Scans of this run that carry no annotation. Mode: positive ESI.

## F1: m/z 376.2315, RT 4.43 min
91.0569 Th, 4
105.0691 Th, 5
116.0521 Th, 3
129.0679 Th, 5
141.0667 Th, 4
143.0841 Th, 4
183.0776 Th, 4
207.1014 Th, 4
208.0706 Th, 4
228.0899 Th, 4
239.0947 Th, 4
241.0158 Th, 4
272.1424 Th, 4
297.1493 Th, 4
326.1852 Th, 5
326.2141 Th, 8
329.1423 Th, 4
330.1477 Th, 4
330.6542 Th, 4
338.1487 Th, 4
338.7521 Th, 4
340.0648 Th, 4
342.1526 Th, 4
344.2037 Th, 7
345.2124 Th, 6
358.2177 Th, 9
374.2142 Th, 6
376.2300 Th, 100

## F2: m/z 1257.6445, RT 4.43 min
640.3136 Th, 100
641.3161 Th, 33
642.3207 Th, 14
643.3228 Th, 5

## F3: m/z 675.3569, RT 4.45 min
134.0304 Th, 9
140.0600 Th, 10
152.0553 Th, 9
202.0741 Th, 10
267.1713 Th, 10
268.1025 Th, 11
314.1382 Th, 11
337.6613 Th, 15
345.1115 Th, 9
352.0406 Th, 16
424.0985 Th, 16
425.1059 Th, 25
426.0961 Th, 14
427.0939 Th, 11
462.3487 Th, 10
466.1797 Th, 9
513.3013 Th, 12
557.2302 Th, 9
597.2286 Th, 10
617.2332 Th, 12
637.1056 Th, 28
638.1046 Th, 16
639.0891 Th, 16
640.1065 Th, 12
652.2805 Th, 17
672.2385 Th, 12
673.0812 Th, 22
675.3534 Th, 100

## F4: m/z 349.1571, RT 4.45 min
149.1367 Th, 6
176.0134 Th, 6
193.0472 Th, 6
200.1519 Th, 6
203.0641 Th, 6
205.0728 Th, 7
212.0728 Th, 14
213.0743 Th, 6
223.0769 Th, 7
231.1147 Th, 6
239.0981 Th, 6
244.1031 Th, 6
250.0848 Th, 7
253.1020 Th, 18
262.0996 Th, 7
278.1176 Th, 6
293.1180 Th, 12
328.7599 Th, 10
329.1434 Th, 100
330.1390 Th, 17
330.7048 Th, 6
331.8205 Th, 6
336.2584 Th, 6
338.1487 Th, 50
339.1551 Th, 8
340.1495 Th, 10
349.1582 Th, 34

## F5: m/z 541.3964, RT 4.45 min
166.0698 Th, 7
170.1543 Th, 26
171.1548 Th, 8
184.0769 Th, 6
196.1331 Th, 8
197.1385 Th, 6
198.1494 Th, 100
199.1520 Th, 10
253.0901 Th, 4
311.2299 Th, 7
329.2472 Th, 4
489.4924 Th, 6
498.4927 Th, 6
507.5063 Th, 5
510.0031 Th, 6
524.3619 Th, 6

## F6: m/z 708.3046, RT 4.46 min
135.0832 Th, 4
147.0802 Th, 4
192.0392 Th, 4
201.0314 Th, 5
221.1074 Th, 4
329.6538 Th, 6
337.3724 Th, 5
417.1533 Th, 5
449.2616 Th, 5
488.1759 Th, 5
497.2057 Th, 5
535.1648 Th, 5
568.2628 Th, 11
569.2579 Th, 6
570.2587 Th, 4
570.2965 Th, 4
571.2000 Th, 6
605.8344 Th, 5
611.1170 Th, 4
612.3112 Th, 6
640.3117 Th, 100
641.3162 Th, 42
642.3125 Th, 20
647.1667 Th, 6
659.2528 Th, 4
660.2683 Th, 8
688.2974 Th, 6
699.2835 Th, 4

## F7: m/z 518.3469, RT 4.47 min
179.0674 Th, 16
184.0681 Th, 5
188.0580 Th, 2
243.1028 Th, 2
275.1615 Th, 5
277.1127 Th, 2
291.1042 Th, 3
292.1515 Th, 22
292.1987 Th, 3
293.1516 Th, 5
328.8001 Th, 3
337.6613 Th, 2
343.2576 Th, 2
349.6557 Th, 3
371.1167 Th, 2
376.2310 Th, 2
383.7225 Th, 2
387.2502 Th, 12
388.2483 Th, 13
403.2439 Th, 3
405.2570 Th, 5
406.2634 Th, 4
480.4757 Th, 3
498.4909 Th, 5
500.3366 Th, 3
516.2799 Th, 3
516.3219 Th, 5
518.3444 Th, 100

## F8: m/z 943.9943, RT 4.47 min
267.1702 Th, 7
328.7424 Th, 4
328.7857 Th, 5
329.1428 Th, 27
330.1540 Th, 5
330.6557 Th, 5
338.1497 Th, 10
475.1637 Th, 5
518.3295 Th, 8
590.3347 Th, 6
591.3379 Th, 4
618.3445 Th, 9
619.3300 Th, 4
631.9863 Th, 4
637.2275 Th, 6
637.3031 Th, 100
637.6428 Th, 4
637.8057 Th, 91
638.3028 Th, 32
638.8023 Th, 21
639.3039 Th, 9
639.7945 Th, 6
640.3130 Th, 14
641.3109 Th, 12
656.2746 Th, 7
657.2987 Th, 5
662.3006 Th, 4
943.9849 Th, 15

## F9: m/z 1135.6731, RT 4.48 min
292.1505 Th, 6
388.2445 Th, 5
518.3443 Th, 59
519.3494 Th, 17
640.3123 Th, 100
641.3147 Th, 43
642.3159 Th, 16

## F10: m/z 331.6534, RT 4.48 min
112.0083 Th, 12
121.0671 Th, 11
137.1102 Th, 13
143.0840 Th, 18
149.0953 Th, 13
163.0126 Th, 14
180.0499 Th, 12
197.0805 Th, 12
203.0667 Th, 21
206.0658 Th, 12
212.0719 Th, 20
216.0961 Th, 13
220.0934 Th, 25
225.0759 Th, 13
248.0181 Th, 13
253.1128 Th, 28
255.0920 Th, 21
266.1053 Th, 13
274.1563 Th, 14
286.0261 Th, 14
287.1380 Th, 14
298.1003 Th, 14
302.1959 Th, 12
305.1343 Th, 11
329.1434 Th, 100
329.2743 Th, 12
331.6514 Th, 76

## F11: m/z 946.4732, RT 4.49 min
329.1440 Th, 5
337.6503 Th, 9
637.3043 Th, 100
637.8058 Th, 69
638.3077 Th, 29
638.8081 Th, 25
639.3046 Th, 9
639.8133 Th, 5
640.3134 Th, 5
943.9908 Th, 5

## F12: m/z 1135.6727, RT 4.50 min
292.1536 Th, 8
388.2424 Th, 8
518.3427 Th, 57
519.3463 Th, 19
640.3132 Th, 100
641.3157 Th, 37
642.3144 Th, 13

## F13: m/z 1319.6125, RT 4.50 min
445.1371 Th, 4
556.2255 Th, 5
584.2216 Th, 5
600.2105 Th, 7
600.2515 Th, 13
640.3123 Th, 60
641.3245 Th, 15
656.2780 Th, 60
656.5322 Th, 5
657.2827 Th, 22
658.2746 Th, 18
662.2973 Th, 5
671.2241 Th, 5
672.2299 Th, 5
674.2891 Th, 5
688.2906 Th, 5
698.2737 Th, 8
700.1549 Th, 5
701.1536 Th, 7
702.2836 Th, 100
703.1314 Th, 8
703.1761 Th, 6
703.2861 Th, 39
704.2834 Th, 14
705.2919 Th, 7
706.2692 Th, 9
708.2891 Th, 11
1273.6090 Th, 5

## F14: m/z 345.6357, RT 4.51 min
95.0501 Th, 37
109.0975 Th, 32
141.0369 Th, 31
147.0610 Th, 40
194.0632 Th, 35
203.0668 Th, 40
212.0715 Th, 55
217.0745 Th, 34
220.0877 Th, 36
224.9387 Th, 36
231.0820 Th, 34
232.0854 Th, 32
243.1650 Th, 37
249.2641 Th, 38
251.2029 Th, 32
262.0998 Th, 100
273.1219 Th, 33
281.1126 Th, 33
321.6535 Th, 63
322.1515 Th, 36
323.1541 Th, 38
325.2324 Th, 31
328.8725 Th, 32
331.1562 Th, 68
332.1507 Th, 37
336.0177 Th, 33
338.1363 Th, 33

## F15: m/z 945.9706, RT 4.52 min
618.3285 Th, 5
637.3039 Th, 100
637.8052 Th, 76
638.3038 Th, 40
638.8079 Th, 17
639.3050 Th, 12
640.3072 Th, 5
943.9915 Th, 9

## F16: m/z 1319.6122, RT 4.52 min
242.0304 Th, 8
522.5554 Th, 10
600.2438 Th, 15
602.2051 Th, 8
637.2985 Th, 8
640.3115 Th, 53
641.3192 Th, 26
642.3108 Th, 23
656.2796 Th, 85
657.2787 Th, 18
658.2819 Th, 15
660.2535 Th, 9
662.3022 Th, 16
674.3009 Th, 10
675.2871 Th, 11
698.2665 Th, 13
699.1405 Th, 10
700.1512 Th, 8
700.2656 Th, 11
701.1445 Th, 10
702.1368 Th, 9
702.2837 Th, 100
703.1585 Th, 13
703.2839 Th, 52
704.2911 Th, 11
706.1425 Th, 8
706.2714 Th, 10
708.3130 Th, 18

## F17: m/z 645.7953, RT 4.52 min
287.0950 Th, 8
337.1271 Th, 4
346.1349 Th, 4
570.2586 Th, 11
571.2523 Th, 9
641.3070 Th, 5
642.3157 Th, 100
643.3173 Th, 47
645.7909 Th, 4

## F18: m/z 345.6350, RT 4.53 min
129.0996 Th, 31
151.1511 Th, 39
154.1264 Th, 34
165.0494 Th, 34
180.0579 Th, 32
193.0832 Th, 31
203.0694 Th, 30
204.0907 Th, 34
205.0643 Th, 31
212.0728 Th, 47
214.1433 Th, 36
225.0910 Th, 31
229.1462 Th, 71
240.2594 Th, 35
252.9857 Th, 31
253.1026 Th, 39
256.0466 Th, 32
259.1035 Th, 34
262.0979 Th, 49
287.1313 Th, 32
299.1873 Th, 34
328.7889 Th, 33
330.6542 Th, 100
332.1506 Th, 29
333.1416 Th, 31
338.1426 Th, 36
343.1194 Th, 31
344.1236 Th, 32

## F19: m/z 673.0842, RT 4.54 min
181.1009 Th, 7
236.0352 Th, 9
237.9880 Th, 6
252.0400 Th, 7
352.0459 Th, 12
358.0757 Th, 7
424.0923 Th, 50
425.0925 Th, 23
426.0897 Th, 22
449.0353 Th, 8
514.3934 Th, 7
516.1773 Th, 9
566.0362 Th, 10
593.1092 Th, 12
593.2330 Th, 7
595.1103 Th, 7
595.2408 Th, 12
600.2649 Th, 7
624.7719 Th, 7
637.1016 Th, 100
637.9191 Th, 8
638.1027 Th, 27
639.1033 Th, 32
640.3081 Th, 17
641.3193 Th, 10
656.2779 Th, 8
657.2845 Th, 14
673.0800 Th, 84

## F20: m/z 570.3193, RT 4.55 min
91.0531 Th, 8
130.9947 Th, 7
134.0947 Th, 8
157.0907 Th, 10
178.0498 Th, 9
180.0792 Th, 8
182.1174 Th, 9
216.1024 Th, 100
217.1045 Th, 10
220.1639 Th, 9
224.0827 Th, 10
244.1292 Th, 36
256.0975 Th, 8
266.1749 Th, 8
311.2487 Th, 9
316.9665 Th, 8
324.1503 Th, 8
329.2711 Th, 9
355.2216 Th, 40
357.2304 Th, 8
360.2068 Th, 9
363.0112 Th, 8
398.1404 Th, 8
414.9986 Th, 8
500.2814 Th, 8
501.2479 Th, 8
510.0016 Th, 9
568.2877 Th, 9

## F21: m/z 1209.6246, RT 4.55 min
272.1061 Th, 7
330.1910 Th, 6
501.1454 Th, 5
518.2374 Th, 6
586.2336 Th, 7
592.2963 Th, 100
593.2296 Th, 6
593.3017 Th, 39
594.3018 Th, 9
595.3428 Th, 8
596.9512 Th, 6
603.2261 Th, 6
637.1041 Th, 7
638.1035 Th, 6
640.3102 Th, 88
641.3153 Th, 19
642.3210 Th, 13
643.3312 Th, 6
644.3394 Th, 6
673.0767 Th, 9
675.0709 Th, 10
676.0535 Th, 5
703.1730 Th, 7
746.3547 Th, 7
813.3242 Th, 6
935.1474 Th, 5
979.0464 Th, 7
998.5540 Th, 7

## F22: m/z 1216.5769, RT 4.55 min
237.1107 Th, 9
445.0780 Th, 10
509.3321 Th, 12
519.3481 Th, 9
522.7872 Th, 10
563.3756 Th, 9
564.3848 Th, 9
568.2545 Th, 9
592.2857 Th, 15
593.2225 Th, 12
594.3028 Th, 11
618.3677 Th, 14
637.1059 Th, 9
639.1075 Th, 11
640.0825 Th, 15
640.3142 Th, 100
641.3127 Th, 28
642.3176 Th, 13
644.3133 Th, 9
645.3232 Th, 9
657.2765 Th, 11
674.0844 Th, 9
675.0746 Th, 10
761.4537 Th, 9
929.5867 Th, 12
1211.5410 Th, 10
1212.5634 Th, 18
1213.5809 Th, 14

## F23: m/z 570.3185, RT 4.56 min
132.0767 Th, 5
170.0964 Th, 5
174.1016 Th, 5
193.1191 Th, 5
216.1016 Th, 100
217.1033 Th, 24
233.0764 Th, 6
234.1153 Th, 8
244.1327 Th, 9
245.1355 Th, 10
266.1919 Th, 5
328.2009 Th, 5
330.6505 Th, 5
355.2231 Th, 41
356.2257 Th, 14
370.2480 Th, 5
437.0735 Th, 5
466.2426 Th, 5
479.2025 Th, 5
481.2773 Th, 7
492.7333 Th, 5
515.3462 Th, 5
521.2275 Th, 6
527.1879 Th, 6
527.4621 Th, 5
549.0013 Th, 5
568.2070 Th, 8
570.3170 Th, 25

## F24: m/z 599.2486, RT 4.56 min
122.1030 Th, 6
135.0808 Th, 6
161.0265 Th, 7
184.0729 Th, 6
196.1312 Th, 10
220.0521 Th, 6
224.1065 Th, 7
230.1112 Th, 6
238.1169 Th, 8
266.1649 Th, 6
270.9835 Th, 14
329.2044 Th, 6
343.1952 Th, 7
346.0438 Th, 6
406.7766 Th, 6
416.1752 Th, 6
428.8448 Th, 6
458.5476 Th, 7
476.1011 Th, 7
540.1997 Th, 6
562.7547 Th, 6
566.3298 Th, 7
574.7490 Th, 6
579.3600 Th, 14
580.3630 Th, 10
596.5671 Th, 6
597.0193 Th, 6
599.2460 Th, 100

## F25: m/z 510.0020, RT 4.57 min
121.0299 Th, 40
140.0600 Th, 42
166.0711 Th, 49
167.0755 Th, 38
204.0878 Th, 49
238.0647 Th, 51
270.1497 Th, 56
270.1758 Th, 49
277.1955 Th, 39
278.1805 Th, 40
307.2273 Th, 56
320.6588 Th, 51
328.3022 Th, 50
329.1358 Th, 47
329.7860 Th, 44
337.6548 Th, 50
338.1556 Th, 47
343.2099 Th, 47
364.8299 Th, 52
365.1454 Th, 47
368.9509 Th, 49
378.2798 Th, 75
425.2583 Th, 47
433.0508 Th, 48
445.1452 Th, 50
499.7607 Th, 44
507.2505 Th, 42
508.0777 Th, 100

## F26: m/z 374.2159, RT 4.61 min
73.0550 Th, 4
107.0484 Th, 4
140.0553 Th, 4
149.0444 Th, 4
153.0534 Th, 4
157.1035 Th, 4
158.1102 Th, 4
159.0820 Th, 9
161.0957 Th, 7
184.0862 Th, 4
189.0666 Th, 4
193.0686 Th, 8
193.1188 Th, 4
209.1285 Th, 7
227.1500 Th, 4
232.1386 Th, 4
274.1258 Th, 4
319.9181 Th, 4
331.1394 Th, 5
335.1226 Th, 4
336.6527 Th, 6
338.1519 Th, 4
344.8714 Th, 4
349.1610 Th, 4
351.1162 Th, 4
357.1989 Th, 5
360.1880 Th, 5
374.2148 Th, 100

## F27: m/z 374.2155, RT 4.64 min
107.0467 Th, 6
119.0521 Th, 8
132.0950 Th, 6
137.0379 Th, 5
139.0724 Th, 6
140.0529 Th, 6
149.0977 Th, 6
149.1269 Th, 7
159.0751 Th, 6
162.1000 Th, 7
177.0579 Th, 7
199.0637 Th, 6
224.0410 Th, 6
259.1322 Th, 7
283.0951 Th, 6
283.1654 Th, 6
291.9945 Th, 6
299.1664 Th, 6
306.9656 Th, 6
329.1443 Th, 6
338.1258 Th, 6
342.1970 Th, 6
343.1972 Th, 6
344.1766 Th, 5
358.2225 Th, 6
360.3163 Th, 6
364.1763 Th, 6
374.2140 Th, 100

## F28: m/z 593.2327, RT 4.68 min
115.0749 Th, 4
133.9913 Th, 5
182.9953 Th, 7
196.1346 Th, 4
214.9217 Th, 5
224.9746 Th, 4
238.0833 Th, 4
246.9626 Th, 5
258.1145 Th, 4
264.9690 Th, 16
282.9804 Th, 7
288.1536 Th, 5
289.1517 Th, 4
293.1767 Th, 9
300.9894 Th, 7
311.1881 Th, 9
329.2032 Th, 5
331.2010 Th, 5
346.1625 Th, 4
357.0310 Th, 6
511.4052 Th, 5
516.3224 Th, 4
531.1990 Th, 5
533.2177 Th, 5
548.7266 Th, 5
580.2689 Th, 7
591.2951 Th, 5
593.2302 Th, 100

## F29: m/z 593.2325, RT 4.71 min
144.9813 Th, 17
180.9510 Th, 9
213.1658 Th, 9
217.0422 Th, 9
220.1674 Th, 10
224.9745 Th, 15
248.9636 Th, 8
264.1027 Th, 8
264.9669 Th, 9
275.0658 Th, 11
282.9805 Th, 9
300.9880 Th, 14
312.0746 Th, 9
312.8908 Th, 10
330.1970 Th, 9
363.8195 Th, 9
367.2175 Th, 11
375.0276 Th, 10
410.1638 Th, 11
480.3145 Th, 8
483.9680 Th, 10
510.7213 Th, 8
518.2875 Th, 9
528.2946 Th, 10
540.4822 Th, 9
579.3519 Th, 14
585.1213 Th, 9
593.2310 Th, 100

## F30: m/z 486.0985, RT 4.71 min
130.0411 Th, 11
157.0820 Th, 20
165.1108 Th, 10
166.0174 Th, 18
201.9961 Th, 78
203.9915 Th, 68
204.9896 Th, 14
205.9894 Th, 33
207.9969 Th, 11
236.2137 Th, 11
254.0569 Th, 10
267.0055 Th, 10
300.0298 Th, 31
302.0290 Th, 16
304.0275 Th, 10
308.7993 Th, 11
309.2377 Th, 14
310.2454 Th, 11
312.2667 Th, 15
328.0261 Th, 100
329.0309 Th, 30
330.0239 Th, 83
332.0212 Th, 62
418.0249 Th, 10
418.1592 Th, 13
483.2195 Th, 10
484.1009 Th, 13
486.0939 Th, 10

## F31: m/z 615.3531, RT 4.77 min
126.1300 Th, 20
135.0797 Th, 98
165.0486 Th, 39
207.0578 Th, 29
258.1658 Th, 20
261.1033 Th, 60
267.1747 Th, 25
278.1329 Th, 86
286.1946 Th, 26
308.0584 Th, 21
311.1984 Th, 30
317.1315 Th, 37
334.1552 Th, 54
347.1704 Th, 34
363.1860 Th, 100
388.2021 Th, 38
420.2498 Th, 24
437.2214 Th, 66
439.7994 Th, 19
472.4823 Th, 22
482.1965 Th, 20
505.2829 Th, 19
523.3567 Th, 20
559.3242 Th, 20
581.3116 Th, 22
590.3384 Th, 56
592.3507 Th, 20
615.3574 Th, 25

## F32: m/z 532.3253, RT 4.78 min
146.0731 Th, 3
150.0569 Th, 3
243.1020 Th, 6
251.1404 Th, 3
271.1321 Th, 6
293.2135 Th, 3
301.0872 Th, 3
303.1940 Th, 4
356.1830 Th, 54
357.1874 Th, 18
359.2464 Th, 3
360.2380 Th, 4
361.2408 Th, 7
376.2408 Th, 4
384.2107 Th, 6
389.0511 Th, 3
401.2364 Th, 6
402.0858 Th, 3
419.2466 Th, 5
431.2141 Th, 3
492.5480 Th, 3
501.0164 Th, 3
512.0129 Th, 3
514.3140 Th, 5
515.3088 Th, 3
522.5145 Th, 3
530.3643 Th, 3
532.3246 Th, 100

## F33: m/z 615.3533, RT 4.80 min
135.0813 Th, 50
148.0521 Th, 31
164.1045 Th, 31
168.1370 Th, 24
172.1349 Th, 43
196.1344 Th, 35
207.0589 Th, 25
241.0341 Th, 23
261.1070 Th, 100
267.1685 Th, 24
278.1300 Th, 78
311.1943 Th, 34
312.2008 Th, 34
317.1285 Th, 31
333.1801 Th, 32
334.1580 Th, 49
352.2248 Th, 22
363.1859 Th, 58
369.1474 Th, 44
388.2048 Th, 28
406.2189 Th, 23
419.2089 Th, 37
437.2204 Th, 26
546.2950 Th, 23
581.3087 Th, 28
590.3334 Th, 28
591.3315 Th, 38
615.3511 Th, 95

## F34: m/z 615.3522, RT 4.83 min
98.0066 Th, 9
135.0794 Th, 29
165.0447 Th, 22
213.0378 Th, 9
235.1364 Th, 12
244.1353 Th, 10
261.1072 Th, 33
265.2034 Th, 10
267.1749 Th, 16
268.1807 Th, 9
278.1343 Th, 32
284.0503 Th, 10
285.1717 Th, 10
306.1607 Th, 11
311.1949 Th, 11
347.1665 Th, 16
362.2048 Th, 12
363.1859 Th, 18
419.2130 Th, 12
437.2180 Th, 10
478.3142 Th, 9
514.9532 Th, 9
545.3245 Th, 15
559.3262 Th, 9
565.3072 Th, 10
581.3045 Th, 15
590.3353 Th, 29
615.3469 Th, 100

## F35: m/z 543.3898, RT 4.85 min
172.1219 Th, 7
175.0983 Th, 8
198.1452 Th, 14
207.1443 Th, 8
226.9490 Th, 7
273.1249 Th, 8
277.1459 Th, 9
280.0460 Th, 8
328.0139 Th, 8
344.1804 Th, 7
411.9513 Th, 9
454.9492 Th, 7
475.8755 Th, 7
479.1940 Th, 8
480.4888 Th, 15
484.2174 Th, 8
489.4803 Th, 15
489.9937 Th, 9
498.4898 Th, 41
498.5833 Th, 8
498.9914 Th, 9
499.4805 Th, 8
507.4941 Th, 10
508.0029 Th, 15
510.0009 Th, 14
521.5321 Th, 9
541.2404 Th, 15
543.3867 Th, 100

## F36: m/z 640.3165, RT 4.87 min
108.0522 Th, 1
134.0972 Th, 2
179.0710 Th, 1
224.1065 Th, 1
263.1138 Th, 1
304.9709 Th, 1
308.1769 Th, 1
309.1595 Th, 1
373.1633 Th, 4
386.4760 Th, 1
400.8614 Th, 2
401.0886 Th, 1
416.1857 Th, 2
417.1486 Th, 5
419.1497 Th, 3
460.2057 Th, 1
489.2179 Th, 4
502.3045 Th, 1
513.0716 Th, 2
568.2529 Th, 11
569.2587 Th, 8
570.2612 Th, 3
584.2544 Th, 2
606.1822 Th, 2
612.3174 Th, 1
637.3140 Th, 2
638.3395 Th, 5
640.3128 Th, 100

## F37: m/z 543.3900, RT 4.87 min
107.0841 Th, 3
109.0621 Th, 3
137.1008 Th, 3
161.0997 Th, 3
181.0473 Th, 3
198.1482 Th, 5
205.0898 Th, 3
224.1423 Th, 6
289.1414 Th, 3
304.2553 Th, 3
321.9279 Th, 3
393.1996 Th, 3
412.2138 Th, 4
441.9888 Th, 3
451.9951 Th, 3
480.4796 Th, 7
489.9890 Th, 3
491.4883 Th, 4
498.4926 Th, 19
498.5645 Th, 3
500.4958 Th, 4
507.4992 Th, 12
507.9925 Th, 3
510.0000 Th, 5
519.5204 Th, 4
520.0150 Th, 3
526.3748 Th, 4
543.3864 Th, 100

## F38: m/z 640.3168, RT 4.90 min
140.0506 Th, 2
238.0863 Th, 2
258.1496 Th, 2
329.6560 Th, 2
337.6649 Th, 2
387.3530 Th, 2
417.1524 Th, 6
418.1639 Th, 3
430.1704 Th, 2
431.9582 Th, 2
445.1788 Th, 2
445.2252 Th, 3
459.2090 Th, 3
459.2426 Th, 2
490.2205 Th, 2
497.2811 Th, 2
568.2529 Th, 14
569.2591 Th, 6
570.2555 Th, 4
578.3141 Th, 2
585.1531 Th, 4
585.2576 Th, 4
597.7004 Th, 2
612.3212 Th, 4
629.8516 Th, 2
638.3364 Th, 5
638.8143 Th, 2
640.3138 Th, 100

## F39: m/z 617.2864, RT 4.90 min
135.0794 Th, 6
148.0551 Th, 7
165.0467 Th, 7
182.1194 Th, 7
184.1326 Th, 13
196.1285 Th, 8
202.0995 Th, 6
230.0919 Th, 6
235.1410 Th, 18
261.1061 Th, 8
278.1326 Th, 11
293.1860 Th, 6
311.1940 Th, 13
334.1575 Th, 7
335.1680 Th, 10
347.1760 Th, 9
362.2042 Th, 7
365.1797 Th, 6
523.3521 Th, 7
545.3301 Th, 22
559.3242 Th, 10
560.3295 Th, 7
561.3229 Th, 12
581.3044 Th, 15
582.3057 Th, 16
590.3355 Th, 8
615.3498 Th, 7
617.2835 Th, 100

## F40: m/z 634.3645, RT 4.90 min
111.0037 Th, 9
182.1175 Th, 10
183.0695 Th, 10
184.1375 Th, 10
196.1261 Th, 9
261.1064 Th, 10
263.1332 Th, 13
265.1042 Th, 25
277.0663 Th, 11
294.0353 Th, 9
296.1927 Th, 10
308.1455 Th, 9
336.1748 Th, 9
341.1593 Th, 10
349.2166 Th, 9
363.1860 Th, 15
419.2288 Th, 17
453.2950 Th, 10
532.1027 Th, 11
557.7941 Th, 10
559.3464 Th, 11
567.9177 Th, 12
582.7643 Th, 10
613.2394 Th, 15
631.3104 Th, 35
631.3694 Th, 10
632.3439 Th, 57
634.3615 Th, 100

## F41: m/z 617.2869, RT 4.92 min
135.0797 Th, 3
148.0522 Th, 5
165.0472 Th, 6
184.1329 Th, 4
196.1333 Th, 7
230.0921 Th, 4
233.1292 Th, 6
244.1418 Th, 4
252.0799 Th, 3
253.1567 Th, 5
261.1061 Th, 4
278.1257 Th, 7
311.1957 Th, 9
312.2026 Th, 4
334.1617 Th, 6
347.1722 Th, 10
362.2029 Th, 4
363.1833 Th, 5
523.3505 Th, 3
545.3333 Th, 6
546.3398 Th, 3
559.3261 Th, 9
560.3217 Th, 3
581.3073 Th, 10
590.3364 Th, 6
591.3404 Th, 3
615.3506 Th, 4
617.2841 Th, 100

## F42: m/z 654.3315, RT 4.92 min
139.0607 Th, 9
179.0392 Th, 7
192.0861 Th, 7
209.1170 Th, 8
213.0728 Th, 8
222.0970 Th, 7
225.0671 Th, 7
272.9441 Th, 7
287.0369 Th, 7
288.1609 Th, 8
320.1800 Th, 7
384.1349 Th, 10
396.1613 Th, 8
417.1628 Th, 11
460.3951 Th, 7
461.2470 Th, 7
505.9691 Th, 8
508.5645 Th, 7
568.2546 Th, 27
569.2556 Th, 14
570.2742 Th, 22
571.2762 Th, 10
585.2443 Th, 7
586.2610 Th, 7
605.2860 Th, 9
652.3704 Th, 12
652.4296 Th, 9
654.3283 Th, 100

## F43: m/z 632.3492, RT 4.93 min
112.1116 Th, 12
211.1250 Th, 10
226.9598 Th, 13
278.1316 Th, 27
280.1494 Th, 10
281.1855 Th, 17
283.1062 Th, 11
289.1889 Th, 14
306.1260 Th, 12
311.1330 Th, 15
334.1534 Th, 16
334.1812 Th, 11
336.1818 Th, 15
345.1560 Th, 11
363.1786 Th, 11
365.1976 Th, 19
372.9133 Th, 11
376.2273 Th, 11
406.2271 Th, 11
419.2180 Th, 12
500.0546 Th, 13
519.3029 Th, 11
521.3120 Th, 12
572.3423 Th, 11
604.3441 Th, 18
605.3781 Th, 12
629.3165 Th, 15
632.3504 Th, 100

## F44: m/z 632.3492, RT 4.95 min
97.0985 Th, 10
105.0711 Th, 11
107.0849 Th, 18
135.0809 Th, 12
138.0931 Th, 10
165.0482 Th, 20
186.1523 Th, 10
226.9700 Th, 12
237.2180 Th, 11
238.1846 Th, 10
244.1311 Th, 19
245.9724 Th, 10
256.0688 Th, 12
278.1331 Th, 18
281.1844 Th, 21
282.1830 Th, 16
283.1822 Th, 11
292.0499 Th, 14
317.1345 Th, 15
334.1609 Th, 13
353.1142 Th, 10
383.2042 Th, 11
409.1364 Th, 11
555.8311 Th, 10
595.3257 Th, 23
629.2974 Th, 10
630.8011 Th, 11
632.3461 Th, 100

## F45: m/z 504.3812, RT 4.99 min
115.0984 Th, 3
123.1212 Th, 4
166.1173 Th, 3
177.0871 Th, 4
178.0657 Th, 3
196.1302 Th, 8
197.1340 Th, 7
217.0803 Th, 4
244.1342 Th, 3
250.1194 Th, 3
250.2175 Th, 6
251.2475 Th, 3
279.0743 Th, 3
286.0127 Th, 3
293.1248 Th, 3
311.2628 Th, 9
320.2278 Th, 4
353.1590 Th, 4
353.2077 Th, 3
391.2933 Th, 42
392.2969 Th, 6
394.3095 Th, 4
410.0830 Th, 3
413.2021 Th, 6
451.9951 Th, 3
472.1100 Th, 3
502.3110 Th, 5
504.3779 Th, 100

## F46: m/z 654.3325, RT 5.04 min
165.0927 Th, 1
357.1347 Th, 1
371.2098 Th, 1
384.1333 Th, 1
417.1573 Th, 3
418.1594 Th, 1
459.2044 Th, 2
459.2392 Th, 2
483.1185 Th, 1
503.2311 Th, 4
504.2426 Th, 1
527.2335 Th, 1
552.2516 Th, 1
568.2552 Th, 14
569.2601 Th, 6
570.2537 Th, 2
581.2900 Th, 1
582.2629 Th, 4
583.2626 Th, 2
584.2531 Th, 2
626.3280 Th, 2
651.3184 Th, 2
651.4271 Th, 2
651.8000 Th, 1
652.3558 Th, 3
652.4504 Th, 1
652.8242 Th, 2
654.3292 Th, 100

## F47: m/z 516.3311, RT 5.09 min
107.0841 Th, 2
117.0734 Th, 2
223.2078 Th, 2
239.1440 Th, 2
266.0405 Th, 2
271.1267 Th, 3
273.1442 Th, 7
280.1760 Th, 2
329.1396 Th, 2
344.6766 Th, 2
345.6554 Th, 2
360.2069 Th, 2
381.2549 Th, 2
386.2280 Th, 2
387.2442 Th, 2
391.2956 Th, 7
400.1685 Th, 2
403.2445 Th, 16
404.2435 Th, 7
429.1707 Th, 2
439.3903 Th, 2
449.9327 Th, 2
452.2958 Th, 2
459.1533 Th, 2
483.1102 Th, 2
495.7114 Th, 2
504.3643 Th, 3
516.3293 Th, 100

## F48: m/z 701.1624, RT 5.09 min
121.1044 Th, 9
123.0793 Th, 11
186.1551 Th, 10
231.1026 Th, 9
234.9734 Th, 8
289.0806 Th, 9
313.1056 Th, 8
315.0915 Th, 8
331.2988 Th, 8
359.0813 Th, 21
380.1093 Th, 8
407.0870 Th, 9
463.1195 Th, 9
563.1518 Th, 56
564.1564 Th, 10
565.1567 Th, 29
566.1526 Th, 13
597.1851 Th, 10
607.1419 Th, 46
608.1439 Th, 19
609.1385 Th, 40
610.1376 Th, 17
646.8076 Th, 8
665.1815 Th, 45
666.1838 Th, 25
667.1767 Th, 15
668.1833 Th, 12
701.1614 Th, 100

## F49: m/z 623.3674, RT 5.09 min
125.1101 Th, 47
142.1263 Th, 46
168.1449 Th, 55
171.1494 Th, 46
172.1324 Th, 53
187.0850 Th, 44
194.1585 Th, 47
199.0750 Th, 47
211.0845 Th, 99
225.1656 Th, 48
233.1312 Th, 44
242.1450 Th, 47
267.1277 Th, 100
285.1282 Th, 50
287.1617 Th, 85
338.1809 Th, 61
361.2276 Th, 46
438.2533 Th, 47
444.8306 Th, 49
477.9924 Th, 50
485.2035 Th, 55
509.3192 Th, 51
594.0424 Th, 49
619.2773 Th, 55
619.3534 Th, 49
620.2880 Th, 67
620.3387 Th, 53
621.2820 Th, 89

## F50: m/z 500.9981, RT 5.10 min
123.0263 Th, 49
158.1202 Th, 44
171.1832 Th, 43
175.0931 Th, 53
177.1295 Th, 48
190.1354 Th, 60
194.1578 Th, 59
196.1408 Th, 65
232.2023 Th, 55
235.1351 Th, 47
245.0307 Th, 42
250.2303 Th, 55
278.2106 Th, 46
278.2372 Th, 58
290.1815 Th, 56
296.0593 Th, 47
311.2542 Th, 49
329.1396 Th, 43
331.6539 Th, 46
367.0612 Th, 47
391.2951 Th, 100
420.1559 Th, 47
430.9166 Th, 48
472.1880 Th, 58
478.9981 Th, 51
498.1072 Th, 44
498.2792 Th, 72
499.2921 Th, 55

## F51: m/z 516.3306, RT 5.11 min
105.0304 Th, 5
119.0803 Th, 4
131.0813 Th, 4
163.1474 Th, 4
177.0765 Th, 4
229.1220 Th, 5
253.1155 Th, 5
263.1268 Th, 4
273.1485 Th, 14
290.2220 Th, 4
331.8677 Th, 4
356.1614 Th, 6
371.0605 Th, 4
385.2249 Th, 4
386.2277 Th, 6
403.2458 Th, 27
404.2451 Th, 12
405.2608 Th, 4
470.0366 Th, 4
471.2672 Th, 4
503.3713 Th, 4
504.3777 Th, 7
506.2511 Th, 5
513.3333 Th, 4
514.0640 Th, 5
514.2446 Th, 4
514.3038 Th, 7
516.3278 Th, 100

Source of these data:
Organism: Cyanobacteria
Instrument: maXis
Preparation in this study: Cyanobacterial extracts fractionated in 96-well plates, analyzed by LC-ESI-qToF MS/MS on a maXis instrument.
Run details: method: LC-ESI-qToF MS/MS, maXis
Title: Cyanobacteria
Repository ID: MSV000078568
